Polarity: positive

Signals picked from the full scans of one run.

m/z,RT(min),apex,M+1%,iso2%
290.614,13.60,1.2e1,-,-
466.274,13.61,1.0e1,-,-
154.968,13.61,1.5e1,-,-
165.992,13.62,2.0e1,-,-
112.520,13.63,3.0e1,-,-
113.967,13.63,2.2e1,-,-
128.956,13.63,1.2e1,-,-
302.986,13.64,1.6e1,-,-
271.104,13.64,9.1e0,-,-
483.273,13.65,1.9e1,-,-
115.967,13.66,3.0e1,-,-
113.019,13.66,2.8e1,-,-
243.891,13.66,3.6e1,-,-
145.961,13.66,2.2e1,-,-
101.074,13.66,2.0e1,-,-
270.097,13.66,1.2e1,-,-
125.970,13.67,9.8e0,-,-
263.227,13.67,4.1e0,-,-
165.987,13.68,1.5e1,-,-
539.193,13.69,2.7e1,-,-
207.017,13.69,5.1e0,-,-
156.994,13.71,1.9e1,-,-
300.980,13.72,7.8e0,-,-
285.917,13.73,8.1e0,-,-
100.014,13.74,1.8e1,-,-
117.967,13.74,1.1e1,-,-
138.974,13.75,1.0e1,-,-
111.977,13.75,6.1e0,-,-
101.004,13.76,5.1e0,-,-
109.521,13.76,5.1e0,-,-
223.997,13.77,1.9e1,-,-
286.912,13.77,9.1e0,-,-
536.179,13.77,7.1e0,-,-
313.909,13.77,7.9e0,-,-
270.103,13.78,1.7e1,-,-
130.971,13.78,7.1e0,-,-
291.896,13.78,3.1e0,-,-
447.257,13.79,2.5e1,-,-
302.980,13.80,1.8e1,-,-
137.969,13.80,1.1e1,-,-
156.994,13.80,1.1e1,-,-
341.287,13.81,6.1e0,-,-
112.519,13.82,3.5e1,-,-
117.962,13.82,1.5e1,-,-
144.987,13.82,1.4e1,-,-
394.365,13.82,5.2e0,-,-
141.986,13.83,3.7e1,-,-
158.969,13.83,2.3e1,-,-
100.010,13.83,1.4e1,-,-
614.482,13.83,8.1e0,-,-
284.922,13.83,1.9e1,-,-
473.342,13.83,6.1e0,-,-
182.963,13.84,2.8e1,-,-
101.012,13.84,1.2e1,-,-
144.980,13.85,1.5e1,-,-
185.996,13.86,4.1e0,-,-
702.518,13.87,9.7e0,-,-
149.029,13.87,5.6e0,-,-
137.965,13.88,9.2e0,-,-
663.479,13.88,6.1e0,-,-
102.093,13.88,4.1e0,-,-
186.984,13.88,2.7e1,-,-
438.408,13.88,7.2e0,-,-
165.986,13.89,1.5e1,-,-
183.966,13.89,8.1e0,-,-
182.970,13.90,2.7e1,-,-
149.025,13.90,7.5e0,-,-
337.278,13.91,1.1e1,-,-
114.018,13.91,1.0e1,-,-
101.074,13.92,2.0e1,-,-
161.978,13.92,6.7e0,-,-
256.928,13.93,1.5e1,-,-
110.525,13.93,6.1e0,-,-
702.536,13.94,1.1e1,-,-
124.962,13.94,5.1e0,-,-
115.969,13.94,2.4e1,-,-
182.201,13.94,4.1e0,-,-
112.647,13.94,3.0e0,-,-
108.518,13.95,4.1e0,-,-
165.991,13.96,1.8e1,-,-
103.959,13.96,4.1e0,-,-
141.000,13.97,3.6e1,-,-
110.020,13.97,2.4e1,-,-
145.959,13.99,2.2e1,-,-
291.899,13.99,7.2e0,-,-
834.602,13.99,4.1e0,-,-
144.985,14.00,1.3e1,-,-
223.992,14.01,2.8e1,-,-
145.960,14.01,2.3e1,-,-
101.073,14.01,2.0e1,-,-
141.986,14.02,3.7e1,-,-
182.969,14.03,3.6e1,-,-
751.525,14.03,1.2e1,-,-
140.965,14.03,1.2e1,-,-
417.247,14.03,8.1e0,-,-
101.508,14.04,1.2e1,-,-
399.317,14.04,7.1e0,-,-
158.966,14.05,1.6e1,-,-
156.993,14.05,1.1e1,-,-
285.920,14.05,8.1e0,-,-
115.968,14.05,2.7e1,-,-
100.014,14.06,1.9e1,-,-
297.090,14.07,7.1e0,-,-
109.520,14.07,4.1e0,-,-
526.440,14.08,1.2e1,-,-
834.621,14.09,5.4e0,-,-
279.235,14.10,2.1e1,-,-
448.256,14.10,2.0e1,-,-
161.979,14.10,1.0e1,-,-
466.403,14.10,8.1e0,-,-
101.512,14.11,1.1e1,-,-
102.127,14.11,7.1e0,-,-
466.279,14.12,2.0e1,-,-
149.991,14.12,4.1e0,-,-
355.290,14.13,7.1e0,-,-
101.009,14.13,7.1e0,-,-
144.981,14.14,1.2e1,-,-
399.300,14.14,8.1e0,-,-
295.895,14.14,5.2e0,-,-
270.599,14.15,7.1e0,-,-
141.001,14.16,3.6e1,-,-
113.965,14.16,1.7e1,-,-
101.015,14.16,1.3e1,-,-
271.101,14.16,1.2e1,-,-
137.973,14.16,1.0e1,-,-
311.271,14.17,3.1e1,-,-
145.957,14.17,2.4e1,-,-
140.964,14.17,7.2e0,-,-
100.958,14.18,5.3e0,-,-
622.642,14.18,5.1e0,-,-
115.970,14.19,2.4e1,-,-
125.973,14.19,7.1e0,-,-
562.554,14.20,3.0e0,-,-
708.500,14.21,5.1e0,-,-
182.966,14.21,3.4e1,-,-
101.510,14.21,1.2e1,-,-
506.274,14.21,8.1e0,-,-
634.634,14.21,5.1e0,-,-
311.260,14.22,3.6e1,-,-
130.965,14.22,4.1e0,-,-
186.986,14.23,3.2e1,-,-
448.265,14.23,2.2e1,-,-
245.885,14.23,1.9e1,-,-
575.425,14.23,8.0e0,-,-
138.978,14.24,1.3e1,-,-
102.131,14.24,1.0e1,-,-
540.219,14.24,9.1e0,-,-
355.288,14.24,8.1e0,-,-
117.962,14.24,8.1e0,-,-
101.073,14.25,1.8e1,-,-
352.326,14.25,6.1e0,-,-
644.636,14.25,5.1e0,-,-
539.199,14.26,3.3e1,-,-
270.105,14.26,2.3e1,-,-
290.618,14.26,1.2e1,-,-
101.008,14.26,8.0e0,-,-
183.962,14.26,5.1e0,-,-
286.909,14.27,1.4e1,-,-
137.967,14.27,1.0e1,-,-
614.488,14.27,9.1e0,-,-
114.018,14.28,1.2e1,-,-
270.605,14.28,8.1e0,-,-
102.133,14.28,6.1e0,-,-
156.995,14.29,1.2e1,-,-
149.034,14.29,7.2e0,-,-
540.551,14.29,5.1e0,-,-
113.018,14.31,3.3e1,-,-
505.272,14.31,2.3e1,-,-
443.343,14.31,1.7e1,-,-
449.272,14.31,1.0e1,-,-
101.073,14.32,1.7e1,-,-
422.388,14.32,9.1e0,-,-
114.015,14.32,1.2e1,-,-
566.566,14.32,5.1e0,-,-
448.267,14.33,2.6e1,-,-
492.462,14.33,8.3e0,-,-
141.002,14.34,3.4e1,-,-
110.020,14.34,1.8e1,-,-
113.968,14.34,1.5e1,-,-
658.509,14.34,7.3e0,-,-
543.186,14.34,6.1e0,-,-
245.886,14.35,2.4e1,-,-
117.963,14.35,1.1e1,-,-
110.020,14.36,1.8e1,-,-
244.890,14.36,1.1e1,-,-
100.962,14.37,8.1e0,-,-
468.480,14.38,5.1e0,-,-
539.205,14.38,2.9e1,-,-
746.587,14.38,6.1e0,-,-
685.138,14.38,5.1e0,-,-
562.551,14.38,5.1e0,-,-
485.288,14.40,1.2e1,-,-
715.214,14.40,7.1e0,-,-
311.267,14.41,2.9e1,-,-
543.208,14.41,1.1e1,-,-
399.301,14.41,7.1e0,-,-
562.537,14.41,5.1e0,-,-
314.287,14.42,2.0e1,-,-
154.979,14.42,1.0e1,-,-
636.657,14.42,5.1e0,-,-
